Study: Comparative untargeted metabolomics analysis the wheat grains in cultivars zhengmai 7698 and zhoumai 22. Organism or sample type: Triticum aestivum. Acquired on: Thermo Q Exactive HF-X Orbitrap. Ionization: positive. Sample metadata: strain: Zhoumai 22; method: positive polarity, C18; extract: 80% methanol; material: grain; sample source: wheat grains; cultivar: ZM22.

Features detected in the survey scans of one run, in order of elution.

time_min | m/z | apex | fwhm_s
10.67 | 733.5569 | 8.5e6 | 31
10.68 | 376.3413 | 1.1e7 | 5
10.68 | 403.2783 | 9.1e6 | 6
10.68 | 378.2893 | 8.0e6 | 3
10.68 | 517.2727 | 7.8e6 | 6
10.68 | 485.3604 | 7.0e6 | 10
10.68 | 593.5970 | 5.6e6 | 6
10.68 | 833.5388 | 5.4e6 | 10
10.68 | 592.3977 | 4.5e6 | 4
10.68 | 533.2370 | 4.0e6 | 6
10.69 | 427.2895 | 8.0e6 | 6
10.69 | 532.9404 | 5.7e6 | 4
10.69 | 511.2549 | 4.8e6 | 6
10.69 | 380.8333 | 4.7e6 | 3
10.70 | 221.5827 | 1.1e7 | 6
10.70 | 571.2192 | 4.7e6 | 6
10.70 | 355.2512 | 4.6e6 | 7
10.70 | 300.9625 | 3.8e6 | 9
10.71 | 268.2632 | 2.2e7 | 6
10.71 | 184.1697 | 1.4e7 | 7
10.71 | 371.3162 | 1.4e7 | 11
10.71 | 170.1540 | 1.1e7 | 6
10.71 | 533.3804 | 6.4e6 | 6
10.71 | 268.2998 | 5.8e6 | 6
10.71 | 191.1796 | 5.7e6 | 6
10.71 | 465.2491 | 5.4e6 | 5
10.71 | 177.1638 | 4.5e6 | 7
10.71 | 223.2057 | 4.5e6 | 5
10.71 | 153.1273 | 4.0e6 | 4
10.72 | 240.2321 | 3.0e7 | 6
10.72 | 212.2009 | 2.4e7 | 6
10.72 | 348.2655 | 1.2e7 | 9
10.72 | 135.1168 | 1.1e7 | 6
10.72 | 740.5638 | 8.9e6 | 11
10.72 | 156.1383 | 8.7e6 | 6
10.72 | 381.3591 | 8.4e6 | 2
10.72 | 149.1325 | 8.0e6 | 6
10.72 | 353.7873 | 7.6e6 | 7
10.72 | 381.2512 | 7.0e6 | 7
10.72 | 128.1070 | 6.8e6 | 6
10.72 | 331.9153 | 6.4e6 | 5
10.72 | 114.0916 | 6.2e6 | 6
10.72 | 163.1482 | 6.0e6 | 7
10.72 | 309.9705 | 5.3e6 | 5
10.72 | 205.1953 | 5.3e6 | 5
10.72 | 109.1014 | 5.1e6 | 8
10.72 | 462.2505 | 4.8e6 | 7
10.72 | 177.0547 | 4.2e6 | 16
10.73 | 226.2165 | 2.5e7 | 6
10.73 | 198.1854 | 1.8e7 | 6
10.73 | 883.5298 | 1.1e7 | 33
10.73 | 329.2842 | 6.4e6 | 6
10.73 | 292.2997 | 5.4e6 | 6
10.73 | 237.2214 | 5.3e6 | 5
10.73 | 121.1013 | 5.2e6 | 7
10.73 | 209.1903 | 4.2e6 | 6
10.73 | 703.6036 | 4.2e6 | 7
10.74 | 142.1226 | 6.6e6 | 7
10.75 | 221.5786 | 6.5e6 | 6
10.75 | 468.2673 | 5.1e6 | 7
10.75 | 330.6832 | 3.9e6 | 5
10.76 | 335.3030 | 1.4e7 | 7
10.76 | 702.6008 | 8.7e6 | 7
10.76 | 391.3184 | 3.8e6 | 11
10.77 | 332.2615 | 2.5e7 | 7
10.77 | 347.2915 | 2.3e7 | 5
10.77 | 332.3289 | 1.3e7 | 7
10.77 | 535.3960 | 5.0e6 | 6
10.77 | 410.3102 | 4.4e6 | 6
10.78 | 332.3360 | 8.4e6 | 6
10.78 | 815.5273 | 6.6e6 | 8
10.78 | 301.0752 | 5.8e6 | 14
10.78 | 437.1924 | 4.8e6 | 21
10.79 | 550.3869 | 1.7e7 | 9
10.80 | 736.6080 | 1.2e7 | 14
10.80 | 333.2764 | 1.1e7 | 8
10.80 | 572.3690 | 9.3e6 | 8
10.82 | 601.4435 | 7.6e6 | 7
10.82 | 356.9093 | 4.2e6 | 41
10.83 | 625.3816 | 9.5e6 | 6
10.83 | 994.7384 | 7.5e6 | 11
10.83 | 902.8164 | 6.9e6 | 12
10.83 | 659.4490 | 6.6e6 | 15
10.83 | 835.5513 | 4.3e6 | 6
10.83 | 615.4180 | 4.0e6 | 3
10.84 | 858.5176 | 2.7e7 | 37
10.84 | 881.5090 | 1.5e7 | 27
10.84 | 397.3467 | 9.8e6 | 8
10.84 | 683.4835 | 9.1e6 | 12
10.84 | 615.5540 | 7.9e6 | 11
10.84 | 948.4872 | 5.3e6 | 28
10.84 | 495.2993 | 1.9e7 | 5
10.84 | 661.4643 | 1.5e7 | 8
10.84 | 419.3280 | 1.2e7 | 6
10.84 | 473.3172 | 4.8e6 | 5
10.85 | 256.0791 | 6.1e6 | 100
10.85 | 315.2270 | 4.6e6 | 5
10.85 | 977.5802 | 4.5e6 | 7
10.86 | 610.5402 | 2.4e7 | 10
10.86 | 413.3048 | 1.2e7 | 6
